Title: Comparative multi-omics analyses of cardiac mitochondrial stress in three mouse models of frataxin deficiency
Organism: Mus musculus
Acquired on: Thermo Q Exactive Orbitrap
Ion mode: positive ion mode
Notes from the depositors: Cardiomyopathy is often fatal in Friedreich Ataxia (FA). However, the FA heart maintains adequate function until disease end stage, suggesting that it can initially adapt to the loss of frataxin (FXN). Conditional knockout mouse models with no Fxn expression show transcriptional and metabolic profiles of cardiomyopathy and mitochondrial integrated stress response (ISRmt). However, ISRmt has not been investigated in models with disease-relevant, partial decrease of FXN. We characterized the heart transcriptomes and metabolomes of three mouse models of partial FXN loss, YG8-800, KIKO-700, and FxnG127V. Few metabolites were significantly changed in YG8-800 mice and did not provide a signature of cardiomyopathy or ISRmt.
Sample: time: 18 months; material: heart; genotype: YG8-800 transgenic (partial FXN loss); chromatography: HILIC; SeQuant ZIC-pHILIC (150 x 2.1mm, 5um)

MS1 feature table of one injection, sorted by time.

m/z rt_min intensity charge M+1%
136.062 2.39 2.9e5 - -
368.279 2.39 1.1e5 1 21
223.051 2.39 5.8e4 - -
251.084 2.39 5.2e4 - -
195.088 2.39 3.7e4 - -
202.086 2.39 3.4e4 - -
242.111 2.39 3.4e4 - -
151.086 2.39 3.1e4 - -
153.102 2.39 2.9e4 - -
270.191 2.39 2.3e4 - -
193.133 2.39 2.3e4 - -
181.079 2.42 9.8e4 - -
384.222 2.42 6.9e4 - -
267.171 2.42 6.5e4 - -
207.124 2.42 5.8e4 - -
321.131 2.42 5.5e4 - -
170.117 2.42 2.9e4 - -
602.373 2.42 2.7e4 - -
367.196 2.42 2.7e4 - -
462.290 2.42 2.6e4 - -
238.019 2.42 2.6e4 - -
199.107 2.42 2.5e4 - -
113.059 2.42 2.3e4 - -
225.048 2.42 2.2e4 - -
305.156 2.44 2.2e5 1 14
514.321 2.44 7.6e4 1 27
139.123 2.44 5.4e4 - -
366.264 2.44 2.5e4 - -
400.244 2.44 2.4e4 - -
344.279 2.46 1.5e5 1 21
126.091 2.46 7.8e4 - -
209.138 2.46 5.8e4 - -
130.050 2.46 3.1e4 - -
136.076 2.46 3.0e4 - -
166.123 2.46 2.7e4 - -
244.190 2.46 2.5e4 - -
196.097 2.48 8.0e4 - -
184.169 2.48 8.0e4 - -
470.295 2.48 7.9e4 - -
152.107 2.48 5.1e4 - -
209.072 2.48 4.8e4 - -
83.063 2.48 4.4e4 - -
198.149 2.48 3.0e4 - -
418.264 2.48 2.9e4 - -
153.138 2.48 2.9e4 - -
226.099 2.50 1.2e5 1 17
186.112 2.50 7.6e4 - -
154.122 2.50 4.6e4 - -
323.169 2.50 2.8e4 - -
544.332 2.50 2.7e4 - -
89.071 2.50 2.6e4 - -
225.196 2.50 2.5e4 - -
211.070 2.50 2.4e4 - -
297.201 2.50 2.4e4 - -
244.091 2.50 2.3e4 - -
261.130 2.52 4.3e5 1 11
342.263 2.52 2.1e5 1 20
277.104 2.52 4.2e4 - -
140.107 2.52 4.2e4 - -
238.164 2.52 2.2e4 - -
426.269 2.55 6.4e4 1 27
205.041 2.55 4.9e4 - -
500.306 2.55 3.4e4 - -
214.141 2.55 3.0e4 - -
260.095 2.55 2.6e4 - -
211.180 2.55 2.3e4 - -
100.076 2.57 3.1e5 1 3
272.185 2.57 1.9e5 1 14
218.211 2.57 1.3e5 - -
400.151 2.57 1.0e5 1 22
404.202 2.57 7.4e4 - -
221.131 2.57 6.4e4 - -
221.138 2.57 6.3e4 - -
104.107 2.57 5.4e4 - -
221.134 2.57 5.0e4 - -
242.093 2.57 4.8e4 - -
374.238 2.57 4.6e4 - -
156.102 2.57 4.1e4 - -
173.128 2.57 3.8e4 - -
181.028 2.57 3.8e4 - -
77.038 2.57 2.6e4 - -
174.149 2.59 3.7e5 1 9
387.175 2.59 1.1e5 1 9
369.165 2.59 1.0e5 1 19
409.158 2.59 5.2e4 - -
340.248 2.59 4.9e4 - -
185.092 2.59 3.5e4 - -
123.091 2.59 3.2e4 - -
272.131 2.59 2.8e4 - -
71.990 2.59 2.8e4 - -
105.069 2.59 2.4e4 - -
338.189 2.59 2.3e4 - -
179.044 2.59 2.2e4 - -
157.083 2.61 1.3e5 - -
138.091 2.61 1.3e5 - -
441.213 2.61 1.1e5 1 22
204.057 2.61 8.7e4 - -
195.057 2.61 7.9e4 - -
453.343 2.61 4.9e4 - -
268.998 2.61 4.2e4 - -
164.052 2.61 4.1e4 - -
108.068 2.61 3.8e4 - -
224.103 2.61 3.2e4 - -
331.204 2.63 5.9e4 - -
241.227 2.63 4.1e4 - -
147.091 2.63 3.7e4 - -
475.325 2.63 2.7e4 - -
130.061 2.63 2.6e4 - -
220.103 2.63 2.5e4 - -
137.107 2.63 2.3e4 - -
252.066 2.65 5.7e4 - -
340.259 2.65 5.3e4 - -
233.078 2.65 5.3e4 - -
258.242 2.65 4.0e4 - -
274.048 2.65 3.7e4 - -
89.060 2.65 3.5e4 - -
212.967 2.65 2.4e4 - -
242.085 2.65 2.3e4 - -
124.076 2.68 3.4e5 1 10
128.107 2.68 1.0e5 - -
133.086 2.68 5.7e4 - -
382.243 2.68 5.7e4 - -
332.170 2.68 5.3e4 - -
136.022 2.68 4.4e4 - -
96.064 2.68 4.1e4 - -
177.112 2.68 3.7e4 - -
222.123 2.68 3.5e4 - -
456.280 2.68 3.0e4 - -
225.112 2.68 2.3e4 - -
215.157 2.70 4.9e4 - -
141.066 2.70 3.5e4 - -
134.071 2.70 2.9e4 - -
401.129 2.72 4.0e5 1 20
125.107 2.72 1.3e5 1 13
193.002 2.72 3.6e4 - -
183.113 2.72 3.2e4 - -
172.097 2.74 2.0e5 - -
384.274 2.74 9.9e4 1 28
383.026 2.74 5.4e4 - -
386.289 2.74 4.2e4 - -
418.117 2.74 4.2e4 - -
240.105 2.74 3.6e4 - -
178.089 2.74 3.1e4 - -
204.105 2.74 3.1e4 - -
412.253 2.74 2.5e4 - -
209.138 2.74 2.4e4 - -
137.071 2.76 1.0e5 - -
218.982 2.76 8.5e4 - -
226.084 2.76 4.9e4 - -
182.092 2.76 4.5e4 - -
254.115 2.76 3.9e4 - -
281.089 2.76 3.3e4 - -
378.071 2.76 3.0e4 - -
379.085 2.76 2.9e4 - -
153.066 2.76 2.9e4 - -
129.102 2.78 8.4e4 - -
130.086 2.81 3.3e5 1 6
238.110 2.81 1.0e5 - -
227.175 2.81 8.8e4 - -
249.108 2.81 4.5e4 - -
359.134 2.81 3.3e4 - -
158.117 2.81 3.0e4 - -
159.076 2.81 3.0e4 - -
338.216 2.81 2.9e4 - -
173.078 2.83 3.3e5 - -
312.216 2.83 2.1e5 1 15
168.123 2.83 2.0e5 - -
134.081 2.83 7.8e4 - -
271.090 2.83 5.8e4 - -
279.170 2.83 4.8e4 - -
110.060 2.83 4.8e4 - -
132.011 2.83 4.3e4 - -
302.232 2.83 4.0e4 - -
368.228 2.83 3.3e4 - -
233.149 2.83 3.0e4 - -
140.107 2.83 2.7e4 - -
360.274 2.85 1.6e5 1 20
111.092 2.85 1.5e5 - -
318.191 2.85 4.9e4 - -
374.227 2.85 4.4e4 - -
316.196 2.85 3.9e4 - -
146.081 2.85 3.0e4 - -
82.945 2.85 2.6e4 - -
358.258 2.87 2.2e5 1 19
245.186 2.87 1.5e5 - -
302.243 2.87 1.2e5 - -
166.097 2.87 1.2e5 - -
198.185 2.87 9.5e4 - -
143.081 2.87 9.4e4 - -
89.060 2.87 8.4e4 - -
306.137 2.87 8.2e4 - -
180.175 2.87 7.1e4 - -
169.133 2.87 6.8e4 - -
189.052 2.87 6.4e4 - -
133.086 2.87 5.9e4 - -
352.245 2.87 5.7e4 - -
352.231 2.87 5.6e4 - -
142.086 2.87 4.8e4 - -
112.076 2.87 4.6e4 - -
298.201 2.87 4.2e4 - -
